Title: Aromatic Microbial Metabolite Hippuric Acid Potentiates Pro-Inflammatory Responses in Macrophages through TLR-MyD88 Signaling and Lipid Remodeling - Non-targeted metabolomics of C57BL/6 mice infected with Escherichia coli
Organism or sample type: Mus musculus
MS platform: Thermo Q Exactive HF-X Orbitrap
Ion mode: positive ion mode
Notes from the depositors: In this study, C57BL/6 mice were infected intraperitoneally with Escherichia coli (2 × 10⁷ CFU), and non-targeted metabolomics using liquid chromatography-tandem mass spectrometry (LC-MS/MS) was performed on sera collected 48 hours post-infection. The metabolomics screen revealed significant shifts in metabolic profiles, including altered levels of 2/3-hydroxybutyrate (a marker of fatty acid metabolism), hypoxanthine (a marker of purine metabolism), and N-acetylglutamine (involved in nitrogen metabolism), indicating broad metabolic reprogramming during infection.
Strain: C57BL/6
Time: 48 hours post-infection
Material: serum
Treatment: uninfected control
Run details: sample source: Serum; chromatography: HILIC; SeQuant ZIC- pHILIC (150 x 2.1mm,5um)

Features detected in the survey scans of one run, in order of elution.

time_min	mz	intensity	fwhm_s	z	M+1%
8.41	418.1939	6.4e5	9	-	-
8.41	281.0305	5.6e5	12	-	-
8.41	263.0743	4.8e5	10	-	-
8.41	282.0877	4.6e5	8	-	-
8.41	333.0992	4.0e5	11	-	-
8.41	233.1139	3.9e5	8	-	-
8.43	125.0764	4.2e6	3	-	-
8.43	290.1352	3.6e6	9	1	12
8.43	391.1025	3.5e6	12	1	13
8.43	176.9718	1.1e6	27	-	-
8.43	299.0629	3.9e5	7	-	-
8.43	368.1365	3.6e5	17	-	-
8.45	258.1107	4.2e6	4	-	-
8.45	148.0972	2.7e6	10	1	7
8.45	385.1507	2.1e6	12	1	14
8.45	219.0271	1.3e6	16	-	-
8.45	390.1061	8.5e5	12	-	-
8.45	598.2880	5.5e5	8	2	47
8.45	315.0888	4.3e5	9	-	-
8.45	407.0766	3.8e5	11	-	-
8.45	50.7626	3.1e5	14	-	-
8.45	239.1066	2.9e5	18	-	-
8.45	284.1347	2.5e5	17	-	-
8.47	63.0912	4.1e6	7	-	-
8.47	97.0287	2.5e6	22	-	-
8.47	168.0773	2.2e6	9	1	7
8.47	199.2008	9.3e5	22	1	15
8.47	129.0662	7.0e5	10	-	-
8.47	99.0444	5.7e5	15	-	-
8.47	283.0423	5.3e5	10	-	-
8.47	494.1357	5.1e5	9	-	-
8.47	198.0925	4.3e5	12	-	-
8.47	84.0811	3.7e5	7	-	-
8.47	231.0981	3.6e5	12	-	-
8.47	135.0849	3.6e5	9	-	-
8.47	313.0754	3.0e5	6	-	-
8.47	199.0948	2.6e5	12	-	-
8.47	548.2005	2.6e5	12	-	-
8.47	410.0599	2.5e5	6	-	-
8.49	203.1396	5.8e6	9	1	10
8.49	128.0181	2.5e6	3	-	-
8.49	120.0629	2.0e6	6	-	-
8.49	383.2045	1.5e6	9	1	16
8.49	304.1509	1.4e6	10	1	16
8.49	53.0235	1.2e6	40	-	-
8.49	276.1924	1.1e6	11	-	-
8.49	314.0717	8.9e5	7	-	-
8.49	120.0620	8.3e5	8	-	-
8.49	308.1152	3.8e5	11	-	-
8.49	149.1289	3.3e5	7	-	-
8.50	241.1300	4.7e6	10	1	10
8.50	56.0499	1.3e6	6	-	-
8.50	148.0043	1.3e6	27	-	-
8.50	597.7866	1.1e6	10	1	25
8.50	120.0550	9.6e5	4	-	-
8.50	146.0816	7.2e5	19	-	-
8.50	120.0698	7.1e5	13	-	-
8.50	138.6000	2.9e5	10	-	-
8.52	120.0684	2.8e6	10	-	-
8.52	120.0689	2.4e6	9	-	-
8.52	488.1791	1.3e6	9	1	22
8.52	120.0557	8.9e5	15	-	-
8.52	126.0203	7.8e5	8	-	-
8.52	351.1592	5.6e5	9	-	-
8.52	120.0725	5.0e5	7	-	-
8.52	487.1826	3.3e5	8	-	-
8.52	398.0340	3.2e5	6	-	-
8.54	63.0912	6.1e6	10	-	-
8.54	300.1295	5.0e6	11	1	11
8.54	84.0447	1.3e6	12	-	-
8.54	121.0630	1.3e6	13	-	-
8.54	78.0674	1.1e6	15	-	-
8.54	120.0572	9.4e5	6	-	-
8.54	161.0925	5.9e5	11	-	-
8.54	247.1295	5.7e5	10	-	-
8.54	98.0604	4.7e5	11	-	-
8.54	120.0590	4.2e5	10	-	-
8.54	404.0119	3.5e5	6	-	-
8.56	107.0658	3.0e6	11	-	-
8.56	124.0731	1.0e6	12	-	-
8.56	305.1400	4.0e5	12	-	-
8.56	81.0338	3.8e5	25	-	-
8.56	405.0097	3.6e5	16	-	-
8.56	124.0793	3.3e5	8	-	-
8.56	131.1628	3.2e5	16	-	-
8.58	245.0808	2.6e6	9	-	-
8.58	205.1189	1.3e6	12	-	-
8.58	248.0958	7.0e5	10	-	-
8.58	391.2848	5.0e5	7	-	-
8.58	495.1101	4.0e5	6	-	-
8.58	69.0338	3.1e5	22	-	-
8.60	60.0811	4.9e5	16	-	-
8.60	206.1029	4.5e5	8	-	-
8.60	169.0447	3.1e5	8	-	-
8.62	167.0489	5.7e6	12	-	-
8.62	132.0769	5.7e6	6	-	-
8.62	191.1031	5.2e6	8	-	-
8.62	127.0217	3.0e6	11	-	-
8.62	376.0518	2.2e6	11	-	-
8.62	98.9844	1.0e6	8	-	-
8.62	393.0783	8.7e5	10	-	-
8.62	697.1022	5.7e5	8	-	-
8.62	86.0964	5.5e5	7	-	-
8.62	698.1000	5.0e5	9	-	-
8.62	250.0912	4.4e5	8	-	-
8.62	174.0766	4.3e5	12	-	-
8.62	292.1568	4.2e5	8	-	-
8.62	635.0963	3.4e5	8	-	-
8.62	62.7587	3.2e5	10	-	-
8.63	258.1184	6.3e6	10	-	-
8.63	626.0817	2.8e6	12	1	27
8.63	108.0117	2.1e6	10	-	-
8.63	258.0967	1.1e6	10	-	-
8.63	145.0447	9.1e5	11	-	-
8.63	256.9087	7.9e5	8	-	-
8.63	58.0653	6.9e5	12	-	-
8.63	144.0523	6.3e5	8	-	-
8.63	102.1281	5.3e5	41	-	-
8.63	120.0736	4.8e5	11	-	-
8.63	59.0725	3.2e5	8	-	-
8.63	62.7583	3.1e5	10	-	-
8.63	229.0856	2.8e5	8	-	-
8.65	90.0552	3.5e6	3	-	-
8.65	127.0194	1.4e6	10	-	-
8.65	259.3203	7.6e5	8	-	-
8.65	336.0879	7.3e5	10	-	-
8.65	518.0937	6.9e5	11	-	-
8.65	503.0626	5.9e5	15	-	-
8.65	688.5883	5.7e5	10	-	-
8.65	387.0364	5.5e5	13	-	-
8.65	216.0872	3.5e5	9	-	-
8.65	212.1207	3.4e5	12	-	-
8.67	184.0738	6.2e6	8	-	-
8.67	85.0287	5.6e6	24	1	6
8.67	446.1600	5.6e6	9	1	15
8.67	259.1078	3.0e6	9	-	-
8.67	501.0668	2.9e6	15	-	-
8.67	127.0393	2.8e6	30	-	-
8.67	125.0003	2.3e6	9	-	-
8.67	362.0843	1.7e6	10	-	-
8.67	280.0926	1.2e6	10	-	-
8.67	445.1637	1.1e6	10	-	-
8.67	233.1139	9.7e5	10	-	-
8.67	64.7774	9.4e5	8	-	-
8.67	212.0901	8.4e5	16	-	-
8.67	86.0967	7.1e5	7	-	-
8.67	64.7780	6.8e5	9	-	-
8.67	58.0646	6.7e5	10	-	-
8.67	284.1070	5.6e5	11	-	-
8.67	361.0880	5.0e5	7	-	-
8.67	188.1034	4.7e5	11	-	-
8.67	626.5829	3.6e5	9	-	-
8.67	378.0475	3.6e5	12	-	-
8.67	252.0367	3.4e5	13	-	-
8.67	141.0914	2.7e5	50	-	-
8.67	186.0767	2.7e5	8	-	-
8.69	174.0878	3.1e6	11	-	-
8.69	133.0738	1.8e6	4	-	-
8.71	258.1169	5.1e6	11	-	-
8.71	145.0500	3.4e6	25	-	-
8.71	258.1294	1.2e6	8	-	-
8.71	109.0288	1.1e6	29	-	-
8.71	219.1344	9.2e5	7	-	-
8.71	126.0288	7.0e5	11	-	-
8.71	247.1406	6.5e5	10	-	-
8.71	126.0341	5.8e5	9	-	-
8.71	616.1780	2.7e5	26	-	-
8.73	86.0603	6.3e6	10	-	-
8.73	309.1297	2.9e6	8	1	12
8.73	114.0553	1.3e6	12	-	-
8.73	200.1020	7.4e5	25	-	-
8.75	204.0872	6.2e5	12	-	-
8.76	91.0545	1.0e6	8	-	-
8.76	206.0487	8.6e5	7	-	-
8.76	523.0491	5.7e5	11	-	-
8.78	127.0329	1.4e6	12	-	-
8.78	314.0717	1.2e6	7	-	-
8.78	57.5232	5.8e5	11	-	-
8.78	274.1260	5.3e5	7	-	-
8.78	57.5236	5.1e5	10	-	-
8.80	361.1657	7.5e5	4	-	-
8.82	263.1467	6.3e6	9	1	7
8.82	215.0702	3.0e6	9	-	-
8.82	195.1232	2.8e6	46	-	-
8.82	131.6369	2.8e6	7	-	-
8.82	115.0506	1.3e6	10	-	-
8.82	72.0556	1.3e6	10	-	-
8.82	91.0523	1.1e6	10	-	-
8.84	87.0791	1.5e6	12	-	-
8.84	345.0785	1.2e6	11	-	-
8.84	131.6353	8.7e5	6	-	-
8.84	57.0449	6.9e5	7	-	-
8.86	131.0819	7.0e5	15	-	-
8.88	311.1242	4.9e6	9	1	16
8.88	458.1682	4.1e6	10	1	15
8.88	383.1164	3.4e6	9	-	-
8.88	132.5194	3.0e6	11	-	-
8.88	83.0606	2.2e6	15	-	-
8.88	72.0557	1.5e6	4	-	-
8.88	390.1060	1.2e6	11	-	-
8.88	457.1718	1.0e6	10	-	-
8.90	391.1023	4.9e6	10	1	18
8.90	307.0267	2.3e6	8	-	-
8.90	343.1650	2.1e6	11	-	-
8.90	374.0926	1.6e6	10	-	-
8.90	407.0765	7.3e5	4	-	-
8.90	306.0304	5.7e5	4	-	-
8.90	348.0962	5.4e5	6	-	-
8.91	308.0915	2.7e6	18	-	-
8.91	234.0776	2.1e6	9	-	-
8.91	84.0447	1.6e6	4	-	-
8.91	244.0795	1.6e6	11	-	-
8.91	219.0271	1.1e6	11	-	-
8.91	281.0304	1.1e6	9	-	-
8.91	112.0231	7.1e5	8	-	-
8.91	64.0161	4.5e5	8	-	-
8.93	132.0673	6.4e6	3	-	-
8.93	132.0900	4.7e6	4	-	-
8.93	191.1031	3.9e6	7	-	-
8.93	261.1450	1.1e6	8	-	-
8.93	385.0042	9.6e5	6	-	-
8.93	148.0972	4.6e5	4	-	-
8.93	295.0965	4.0e5	6	-	-
8.93	218.1505	3.9e5	4	-	-
8.95	114.0917	4.3e6	52	-	-
8.95	212.0898	7.3e5	11	-	-
8.95	202.1807	4.6e5	10	-	-
8.95	190.0503	3.4e5	7	-	-
8.97	219.0980	6.6e6	8	1	10
8.97	189.1239	3.7e6	9	-	-
8.97	217.1300	2.1e6	9	-	-
8.97	288.0751	1.5e6	9	-	-
8.99	712.8310	1.7e6	11	2	72
8.99	193.9983	7.1e5	4	-	-
8.99	163.1333	5.9e5	7	-	-
8.99	213.0951	4.7e5	18	-	-
8.99	155.1069	4.3e5	6	-	-
9.01	173.0814	8.3e5	414	-	-
9.01	117.0916	4.7e5	9	-	-
9.03	59.0607	3.7e6	24	-	-
9.03	304.2488	5.6e5	149	-	-
9.03	58.0652	4.0e5	4	-	-
9.05	225.0541	8.1e5	16	-	-
9.05	170.0621	7.4e5	15	-	-
9.05	128.0710	6.9e5	13	-	-
9.05	115.0869	3.4e5	11	-	-
9.06	147.0623	5.2e6	12	-	-
9.06	147.0884	3.6e6	12	-	-
9.06	147.0850	2.7e6	11	-	-
9.06	56.0498	1.1e6	6	-	-
9.06	132.0568	9.2e5	12	-	-
9.06	129.6200	5.0e5	15	-	-
9.06	244.0232	5.0e5	12	-	-
9.08	147.5967	1.3e6	12	-	-
9.08	146.5595	1.2e6	12	-	-
9.08	185.0328	1.0e6	12	-	-
9.08	315.1154	7.5e5	12	-	-
9.08	269.1153	7.1e5	10	-	-
9.08	351.0610	6.3e5	8	-	-
9.08	280.1629	5.1e5	8	-	-
9.08	103.0586	4.9e5	10	-	-
9.08	107.0607	4.4e5	16	-	-
9.10	131.0473	2.5e6	13	-	-
9.10	80.0497	2.0e6	15	-	-
9.10	349.0656	1.3e6	9	-	-
9.10	112.0396	1.0e6	8	-	-
9.10	125.0712	5.8e5	19	-	-
9.10	130.4827	5.4e5	15	-	-
9.10	146.0817	5.0e5	42	-	-
9.12	358.1647	3.2e6	12	-	-
9.12	315.1278	1.6e6	9	-	-
9.12	190.0714	1.2e6	10	-	-
9.12	225.1238	9.8e5	9	-	-
9.12	82.0653	9.2e5	10	-	-
9.12	95.0606	7.5e5	15	-	-
9.12	85.0518	4.2e5	15	-	-
9.14	147.0823	6.3e6	4	-	-
9.14	147.0910	4.5e6	10	-	-
9.14	147.0668	3.0e6	11	-	-
9.14	147.0649	2.1e6	12	-	-
9.14	85.0417	1.2e6	13	-	-
9.14	212.0987	1.1e6	8	-	-
9.14	151.0483	6.3e5	7	-	-
9.14	419.3163	5.9e5	85	-	-
9.14	152.0321	5.8e5	13	-	-
9.14	196.0808	4.9e5	56	-	-
9.14	59.0365	4.5e5	9	-	-
9.18	662.3074	1.2e6	11	-	-
9.18	158.9865	6.4e5	7	-	-
9.18	149.0600	4.2e5	15	-	-
9.18	89.1076	3.2e5	10	-	-
9.19	190.1191	6.1e6	9	-	-
9.19	173.0925	1.1e6	10	-	-
9.19	180.1024	8.0e5	22	-	-
9.19	89.0551	7.5e5	10	-	-
9.19	127.0870	6.8e5	10	-	-
9.19	63.0912	4.7e5	6	-	-
9.21	149.0579	4.8e6	11	-	-
9.21	212.0884	6.6e5	7	-	-
9.21	191.0407	4.8e5	17	-	-
9.23	175.0718	2.4e6	8	-	-
9.25	249.1086	1.8e6	11	-	-
9.25	153.0775	1.7e6	11	-	-
9.25	91.0545	1.4e6	27	-	-
9.25	177.1239	8.9e5	20	-	-
9.25	150.0271	7.2e5	506	-	-
9.27	184.0738	6.5e6	3	-	-
9.27	155.0431	2.3e6	8	-	-
9.27	87.0444	4.1e5	10	-	-
9.27	177.0252	3.3e5	5	-	-
9.27	300.2022	2.9e5	15	-	-
9.27	266.1240	2.6e5	6	-	-
9.29	111.1172	4.6e5	407	-	-
9.29	222.1130	3.5e5	404	-	-
9.31	87.0556	1.7e6	10	-	-
9.31	126.0554	1.4e6	85	-	-
9.31	222.0800	1.2e6	9	-	-
9.31	116.0345	1.2e6	9	-	-
9.31	106.0500	1.2e6	7	-	-
9.31	100.0760	5.5e5	27	-	-
9.31	74.0603	4.2e5	117	-	-
9.31	309.1298	4.0e5	10	-	-
9.31	123.1172	2.5e5	55	-	-
9.33	599.6157	3.7e6	12	3	87
9.33	245.1137	7.1e5	8	-	-
9.33	460.1948	3.5e5	9	-	-
9.33	134.0582	3.1e5	8	-	-
9.35	141.1139	2.9e6	192	1	6
9.35	193.1341	4.4e5	130	-	-
9.35	163.0718	4.4e5	8	-	-
9.35	148.0970	3.5e5	28	-	-
9.35	160.9670	3.2e5	6	-	-
9.36	135.1019	6.7e6	119	-	-
9.36	76.0395	6.1e6	3	-	-
9.36	101.0601	5.0e5	17	-	-
9.36	145.0500	3.0e5	27	-	-
9.38	176.0558	4.5e6	8	1	4
9.38	216.0637	2.4e6	9	1	5
9.38	110.0573	1.8e6	3	-	-
9.38	98.0604	1.5e6	10	-	-
9.38	158.0452	7.0e5	9	-	-
9.38	185.1851	3.8e5	20	-	-
9.38	238.0455	3.6e5	9	-	-
9.40	88.0760	4.6e6	33	-	-
9.40	262.0511	1.4e6	14	-	-
9.40	298.0531	3.3e5	9	-	-
9.42	212.1016	9.0e5	37	-	-
9.42	212.0899	7.7e5	14	-	-
9.42	111.0556	3.7e5	57	-	-
9.42	152.0493	3.1e5	9	-	-
9.44	185.0772	1.5e6	16	-	-
9.44	204.1348	7.8e5	11	-	-
9.44	565.9332	3.2e5	9	3	129
9.44	212.0701	3.0e5	23	-	-
9.46	285.1198	3.2e6	8	1	11
9.46	156.0772	1.7e6	8	-	-
9.46	79.0433	1.5e6	10	-	-
9.46	168.0442	6.8e5	10	-	-
9.46	146.9808	6.3e5	146	-	-
9.46	219.1344	4.7e5	8	-	-
9.48	88.0396	3.6e6	11	-	-
9.48	60.0447	3.3e6	10	-	-
9.48	384.1156	2.0e6	8	1	16
9.48	83.0606	2.0e6	12	-	-
9.48	178.0714	7.0e5	9	-	-
9.48	213.0953	6.9e5	35	-	-
9.48	117.0662	5.9e5	11	-	-
9.48	89.1076	4.4e5	8	-	-
9.48	184.0278	3.7e5	8	-	-
9.48	210.0880	3.3e5	8	-	-
9.48	63.0485	2.9e5	9	-	-
9.48	457.1691	2.9e5	7	-	-
9.48	210.0800	2.8e5	23	-	-
9.48	175.1083	2.7e5	12	-	-
9.48	204.0872	2.7e5	12	-	-
9.48	317.1383	2.6e5	8	-	-
9.50	118.0865	6.4e6	7	-	-
9.50	88.0760	4.7e6	112	-	-
9.50	150.0765	1.3e6	8	-	-
9.50	92.0467	4.0e5	10	-	-
9.50	315.1590	3.7e5	24	-	-
9.50	215.0947	3.6e5	46	-	-
9.50	255.1344	3.4e5	10	-	-
9.50	239.1066	3.3e5	30	-	-
9.50	172.0973	3.2e5	262	-	-
9.50	107.0472	3.0e5	8	-	-
9.50	252.0733	2.7e5	8	-	-
9.51	547.5820	1.3e6	11	3	77
9.51	138.0586	1.2e6	12	-	-
9.51	70.0651	4.5e5	5	-	-
9.51	188.0559	3.3e5	16	-	-
9.51	264.9969	3.0e5	6	-	-
9.51	164.0673	2.5e5	19	-	-
9.53	135.0422	1.1e6	12	-	-
9.53	360.1507	4.0e5	23	-	-
9.53	278.0640	3.7e5	7	-	-
9.53	119.0585	3.6e5	10	-	-
9.53	313.1763	3.0e5	27	-	-
9.53	329.1496	2.9e5	7	-	-
9.55	59.0607	4.4e6	12	-	-
